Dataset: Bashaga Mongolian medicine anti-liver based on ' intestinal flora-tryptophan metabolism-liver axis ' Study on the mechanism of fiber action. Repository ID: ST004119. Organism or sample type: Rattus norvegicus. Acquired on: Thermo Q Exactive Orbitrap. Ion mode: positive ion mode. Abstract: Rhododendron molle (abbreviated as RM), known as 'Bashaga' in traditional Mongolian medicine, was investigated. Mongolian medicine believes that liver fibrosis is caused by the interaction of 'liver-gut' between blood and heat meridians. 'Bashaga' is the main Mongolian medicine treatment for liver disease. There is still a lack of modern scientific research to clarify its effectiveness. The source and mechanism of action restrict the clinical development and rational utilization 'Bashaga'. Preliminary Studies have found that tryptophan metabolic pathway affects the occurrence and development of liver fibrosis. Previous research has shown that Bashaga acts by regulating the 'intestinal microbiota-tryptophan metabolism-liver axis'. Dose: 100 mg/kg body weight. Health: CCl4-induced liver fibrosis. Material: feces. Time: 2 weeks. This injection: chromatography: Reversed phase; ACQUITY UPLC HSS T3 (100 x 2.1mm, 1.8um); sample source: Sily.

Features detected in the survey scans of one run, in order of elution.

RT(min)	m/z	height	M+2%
3.86	339.1793	2.8e5	-
3.86	341.1951	2.8e5	-
3.86	293.1379	2.4e5	-
3.86	433.2200	2.4e5	-
3.86	319.1904	2.3e5	-
3.89	311.2216	2.0e6	-
3.89	243.0877	1.7e6	-
3.89	237.1849	1.7e6	-
3.89	474.2602	1.4e6	-
3.89	347.2426	1.2e6	-
3.89	905.3936	1.1e6	-
3.89	883.4111	1.0e6	-
3.89	494.3104	1.0e6	-
3.89	329.2320	8.2e5	-
3.89	345.1335	8.0e5	-
3.89	265.1797	7.6e5	-
3.89	417.1547	7.5e5	-
3.89	247.1692	6.8e5	-
3.89	486.0846	6.1e5	-
3.89	442.7112	6.1e5	-
3.89	207.0651	5.8e5	-
3.89	216.2323	5.5e5	-
3.89	461.2997	5.3e5	-
3.89	233.1172	5.2e5	-
3.89	233.0808	5.2e5	-
3.89	376.2116	5.0e5	-
3.89	565.3708	4.8e5	-
3.89	419.2424	4.6e5	-
3.89	549.1750	4.5e5	-
3.89	161.0598	4.5e5	-
3.89	263.1641	4.4e5	-
3.89	283.1903	4.4e5	-
3.89	125.0963	3.6e5	-
3.89	323.1850	3.5e5	-
3.89	393.2253	3.2e5	-
3.89	217.1223	3.0e5	-
3.89	425.2670	2.5e5	-
3.93	421.1492	2.1e6	-
3.93	321.1806	1.7e6	-
3.93	197.1173	1.1e6	-
3.93	473.1417	1.1e6	-
3.93	299.1276	1.1e6	-
3.93	315.2317	8.7e5	-
3.93	319.2265	6.7e5	-
3.93	153.0547	4.0e5	-
3.93	147.0805	2.8e5	-
3.96	653.3060	1.5e6	-
3.96	443.1310	1.5e6	-
3.96	441.2016	1.3e6	-
3.96	421.3060	1.2e6	-
3.96	333.2423	1.1e6	-
3.96	251.2004	8.2e5	-
3.96	225.0757	8.0e5	-
3.96	675.2879	6.7e5	-
3.96	269.2110	6.7e5	-
3.96	329.1381	6.4e5	-
3.96	359.2692	4.9e5	-
3.96	639.2413	3.9e5	-
3.96	263.1278	3.0e5	-
3.96	146.9803	2.1e5	-
4.00	909.4248	1.9e6	-
4.00	639.2904	1.8e6	-
4.00	480.3166	1.7e6	-
4.00	887.4424	1.5e6	-
4.00	367.2098	1.4e6	-
4.00	363.1799	1.3e6	-
4.00	403.3530	1.3e6	-
4.00	110.5221	1.3e6	-
4.00	567.1857	1.2e6	-
4.00	444.2255	1.2e6	-
4.00	335.2214	1.0e6	-
4.00	661.2724	9.8e5	-
4.00	327.1591	9.7e5	-
4.00	467.2755	8.7e5	-
4.00	517.3286	8.4e5	-
4.00	219.1379	8.2e5	-
4.00	327.2164	7.5e5	-
4.00	419.2907	6.7e5	-
4.00	243.1202	6.3e5	-
4.00	323.2578	5.8e5	-
4.00	239.0550	5.5e5	-
4.00	411.2356	5.4e5	-
4.00	305.2471	4.8e5	-
4.00	326.1958	4.8e5	-
4.00	477.3207	4.5e5	-
4.00	563.3551	4.4e5	-
4.00	325.2737	4.0e5	-
4.00	399.2723	3.9e5	-
4.00	387.1438	3.7e5	-
4.00	430.2254	3.5e5	-
4.00	491.2998	3.4e5	-
4.00	403.1387	3.2e5	-
4.00	268.1542	2.9e5	-
4.00	261.1849	2.4e5	-
4.00	295.1904	2.0e5	-
4.00	416.3225	2.0e5	-
4.04	602.2226	1.7e6	-
4.04	635.3067	1.5e6	-
4.04	432.2411	1.3e6	-
4.04	181.0858	1.2e6	-
4.04	457.3309	1.0e6	-
4.04	607.3117	6.3e5	-
4.04	585.1964	5.9e5	-
4.04	607.1779	5.7e5	-
4.04	195.0653	4.5e5	-
4.04	657.2888	4.5e5	-
4.04	194.1176	3.6e5	-
4.04	343.1177	2.8e5	-
4.04	321.1691	2.6e5	-
4.07	221.1172	4.5e5	-
4.07	219.1016	4.2e5	-
4.11	442.2095	1.0e6	-
4.11	655.2711	5.1e5	-
4.11	405.1902	5.1e5	-
4.11	397.2783	3.8e5	-
4.11	114.0737	3.4e5	-
4.14	184.2060	2.4e6	-
4.14	202.2164	2.3e6	-
4.14	675.3048	1.6e6	-
4.14	211.0964	1.5e6	-
4.14	459.1621	1.4e6	-
4.14	130.0653	1.0e6	-
4.14	139.1117	9.8e5	-
4.14	414.3063	8.6e5	-
4.14	351.2314	7.9e5	-
4.14	637.2748	7.4e5	-
4.14	271.2053	6.9e5	-
4.14	514.3197	6.5e5	-
4.14	209.0808	6.0e5	-
4.14	388.2564	5.8e5	-
4.14	498.3247	5.5e5	-
4.14	253.1948	4.7e5	-
4.14	267.1954	3.4e5	-
4.14	109.1016	3.4e5	-
4.14	281.2261	3.1e5	-
4.14	169.1221	1.6e5	-
4.18	609.3272	1.9e6	-
4.18	351.2526	1.8e6	-
4.18	429.2997	1.3e6	-
4.18	369.2421	1.2e6	-
4.18	365.2319	1.0e6	-
4.18	274.2373	1.0e6	-
4.18	359.2577	9.5e5	-
4.18	239.1640	9.4e5	-
4.18	385.2371	9.0e5	-
4.18	341.2471	8.7e5	-
4.18	349.2004	7.9e5	-
4.18	339.2527	6.9e5	-
4.18	449.3259	6.4e5	-
4.18	273.1848	6.0e5	-
4.18	285.1848	5.7e5	-
4.18	423.2887	5.5e5	-
4.18	235.0961	5.2e5	-
4.18	315.1954	5.1e5	-
4.18	419.1698	4.2e5	-
4.18	257.1744	4.2e5	-
4.18	331.1900	4.2e5	-
4.18	375.1803	4.0e5	-
4.18	303.1953	3.8e5	-
4.18	477.2832	3.0e5	-
4.18	357.2423	2.9e5	-
4.18	305.2108	2.5e5	-
4.18	229.1585	2.1e5	-
4.22	200.2184	9.7e5	-
4.22	200.2214	9.1e5	-
4.22	429.1517	8.8e5	-
4.22	373.3054	8.2e5	-
4.22	190.0499	8.1e5	-
4.22	618.2510	7.8e5	-
4.22	200.2675	7.7e5	-
4.22	645.2527	5.3e5	-
4.22	448.3136	4.3e5	-
4.22	479.2992	2.1e5	-
4.25	305.1855	1.3e6	-
4.25	249.1118	1.0e6	-
4.25	347.2214	7.7e5	-
4.25	385.1275	7.1e5	-
4.25	639.2312	6.9e5	-
4.25	281.1381	6.8e5	-
4.25	549.3758	5.9e5	-
4.25	128.1432	5.1e5	-
4.25	425.2890	4.9e5	-
4.29	407.2789	2.3e6	-
4.29	408.3942	2.1e6	-
4.29	613.3584	1.6e6	-
4.29	442.3160	1.4e6	-
4.29	178.0861	1.4e6	-
4.29	427.2665	1.3e6	-
4.29	299.2366	8.6e5	-
4.29	251.2003	6.5e5	-
4.29	428.2862	5.6e5	-
4.29	212.1278	5.4e5	-
4.29	435.2733	4.4e5	-
4.29	335.2363	4.0e5	-
4.29	417.2250	3.9e5	-
4.29	391.2093	3.3e5	-
4.29	375.2162	3.0e5	-
4.29	433.2424	2.8e5	-
4.32	403.2475	2.1e6	-
4.32	347.2425	1.7e6	-
4.32	473.3258	1.5e6	-
4.32	401.1611	1.5e6	-
4.32	455.3151	1.4e6	-
4.32	132.0808	1.4e6	-
4.32	401.2682	1.1e6	-
4.32	329.2316	1.0e6	-
4.32	427.2837	9.4e5	-
4.32	287.2003	7.6e5	-
4.32	384.2377	6.0e5	-
4.32	357.3107	4.5e5	-
4.32	257.1896	3.9e5	-
4.32	383.2578	3.7e5	-
4.32	459.2724	3.1e5	-
4.32	265.2160	3.1e5	-
4.32	317.2470	3.1e5	-
4.36	417.2629	1.3e6	-
4.36	110.5221	1.1e6	-
4.36	399.2526	9.8e5	-
4.36	333.2058	8.9e5	-
4.36	457.2559	6.8e5	-
4.36	461.2885	5.8e5	-
4.36	250.1155	4.7e5	-
4.36	416.2460	3.9e5	-
4.36	607.2146	3.8e5	-
4.36	181.1223	2.9e5	-
4.36	359.2690	2.6e5	-
4.36	343.2266	2.4e5	-
4.36	381.2263	2.4e5	-
4.36	550.3789	2.2e5	-
4.36	420.2744	2.1e5	-
4.36	643.2372	2.0e5	-
4.40	182.1176	2.0e6	-
4.40	122.0966	1.4e6	-
4.40	211.1328	4.1e5	-
4.43	367.3318	1.9e6	-
4.43	817.5807	1.8e6	-
4.43	245.1535	1.1e6	-
4.43	463.2140	9.4e5	-
4.43	149.0961	8.8e5	-
4.43	214.2529	8.7e5	-
4.43	130.0653	7.6e5	-
4.43	135.1169	6.4e5	-
4.43	429.3686	4.8e5	-
4.43	261.2212	4.6e5	-
4.43	301.1622	3.6e5	-
4.43	233.1171	3.5e5	-
4.43	397.3421	2.9e5	-
4.43	219.1015	2.8e5	-
4.43	217.1588	2.5e5	-
4.43	463.3415	2.0e5	-
4.43	105.0703	2.0e5	-
4.47	487.3416	2.0e6	-
4.47	423.3253	1.8e6	-
4.47	472.3484	1.5e6	-
4.47	355.2465	1.4e6	-
4.47	333.2633	1.1e6	-
4.47	315.2528	9.4e5	-
4.47	298.2739	7.7e5	-
4.47	384.2592	6.1e5	-
4.47	405.3146	5.4e5	-
4.47	359.2212	5.2e5	-
4.47	504.2399	3.6e5	-
4.47	387.1434	3.3e5	-
4.47	357.2423	2.2e5	-
4.47	428.3240	2.1e5	-
4.50	150.0914	1.6e6	-
4.50	114.0916	1.4e6	-
4.50	347.3056	1.1e6	-
4.50	547.3602	7.7e5	-
4.50	321.2422	6.6e5	-
4.50	611.3429	6.2e5	-
4.50	361.2371	5.8e5	-
4.50	303.2317	5.7e5	-
4.50	301.2160	5.0e5	-
4.50	475.3051	4.6e5	-
4.50	397.2565	3.9e5	-
4.50	123.0405	3.6e5	-
4.50	515.2985	2.5e5	-
4.50	166.9908	2.5e5	-
4.50	323.2216	2.2e5	-
4.50	549.3409	2.1e5	-
4.50	143.1067	2.1e5	-
4.50	155.1067	2.0e5	-
4.50	112.9671	1.8e5	-
4.54	277.2159	1.3e6	-
4.54	353.2313	1.0e6	-
4.54	447.2719	7.9e5	-
4.54	345.1332	7.6e5	-
4.54	457.2949	5.2e5	-
4.54	216.2323	4.5e5	-
4.54	490.3242	4.0e5	-
4.54	379.2469	3.6e5	-
4.54	296.2299	3.5e5	-
4.54	439.2844	3.3e5	-
4.54	370.2456	3.0e5	-
4.54	198.2216	2.7e5	-
4.54	389.1594	2.4e5	-
4.58	331.2266	1.4e6	-
4.58	615.2329	1.2e6	-
4.58	313.2160	6.6e5	-
4.58	385.2735	5.6e5	-
4.58	425.2894	5.5e5	-
4.58	433.3315	4.3e5	-
4.58	179.0703	2.4e5	-
4.58	305.1747	2.2e5	-
4.61	437.3019	1.9e6	-
4.61	243.1015	1.7e6	-
4.61	299.1274	1.3e6	-
4.61	267.1954	1.2e6	-
4.61	293.6503	1.0e6	-
4.61	501.3202	8.8e5	-
4.61	461.3258	8.5e5	-
4.61	294.6505	6.4e5	-
4.61	483.3101	6.1e5	-
4.61	519.3312	6.0e5	-
4.61	637.2145	5.7e5	-
4.61	325.1993	5.3e5	-
4.61	395.2408	5.0e5	-
4.61	147.0440	4.3e5	-
4.61	123.0442	4.0e5	-
4.61	491.3360	3.8e5	-
4.61	231.1742	3.4e5	-
4.61	407.2937	3.3e5	-
4.61	454.3395	2.9e5	-
4.61	416.3238	2.8e5	-
4.61	548.3633	2.7e5	-
4.61	133.0648	2.6e5	-
4.61	831.2810	2.5e5	-
4.61	285.2213	2.1e5	-
4.61	259.1692	1.9e5	-
4.61	679.5106	1.6e5	-
4.61	229.1586	1.6e5	-
4.65	431.3155	2.3e6	-
4.65	429.1177	2.0e6	-
4.65	337.2522	1.9e6	-
4.65	443.3156	1.7e6	-
4.65	311.2365	1.7e6	-
4.65	413.3047	1.6e6	-
4.65	377.1961	1.5e6	-
4.65	285.6642	1.3e6	-
4.65	485.3259	1.3e6	-
4.65	471.3103	1.3e6	-
4.65	489.3206	1.3e6	-
4.65	337.2370	1.1e6	-
4.65	425.3047	1.0e6	-
4.65	277.1433	9.0e5	-
4.65	486.3278	8.9e5	-
4.65	467.3155	8.2e5	-
4.65	339.1701	8.0e5	-
4.65	487.3047	7.7e5	-
4.65	453.2998	7.5e5	-
4.65	267.1591	7.3e5	-
4.65	359.1487	6.8e5	-
4.65	289.2159	6.7e5	-
4.65	410.4099	5.0e5	-
4.65	389.1952	3.9e5	-
4.65	242.2478	3.9e5	-
4.65	231.1378	3.9e5	-
4.65	419.2786	3.8e5	-
4.65	469.2948	3.6e5	-
4.65	221.1172	3.6e5	-
4.65	412.2351	3.4e5	-
4.65	517.3143	3.2e5	-
4.65	253.1949	3.0e5	-
4.65	396.2957	2.9e5	-
4.65	307.1904	2.7e5	-
4.65	165.1274	2.6e5	-
4.65	660.3793	2.6e5	-
4.65	665.3337	2.5e5	-
4.65	491.2819	2.5e5	-
4.65	195.9936	2.5e5	-
4.65	460.3137	2.2e5	-
4.68	403.3527	1.7e6	-
4.68	503.3364	1.0e6	-
4.68	365.2319	8.8e5	-
4.68	329.2108	6.6e5	-
4.68	229.0396	4.5e5	-
4.68	469.1102	4.2e5	-
4.68	445.2561	3.6e5	-
4.68	412.2693	2.5e5	-
4.68	257.2262	2.4e5	-
4.68	375.2527	2.4e5	-
4.68	203.1795	1.7e5	-
4.72	374.3050	4.3e5	-
4.72	356.2953	3.0e5	-
4.76	461.2995	2.0e6	-
4.76	316.2845	2.0e6	-
4.76	459.3468	1.9e6	-
4.76	177.0547	1.1e6	-
4.76	411.3257	1.1e6	-
4.76	505.3155	7.1e5	-
4.76	403.2840	5.9e5	-
4.76	144.1384	4.2e5	-
4.76	593.3321	4.0e5	-
4.76	442.2798	3.6e5	-
4.76	149.0597	1.7e5	-
4.76	263.2005	1.7e5	-
4.79	411.3577	1.1e6	-
4.79	253.2161	8.5e5	-
4.79	151.0754	8.4e5	-
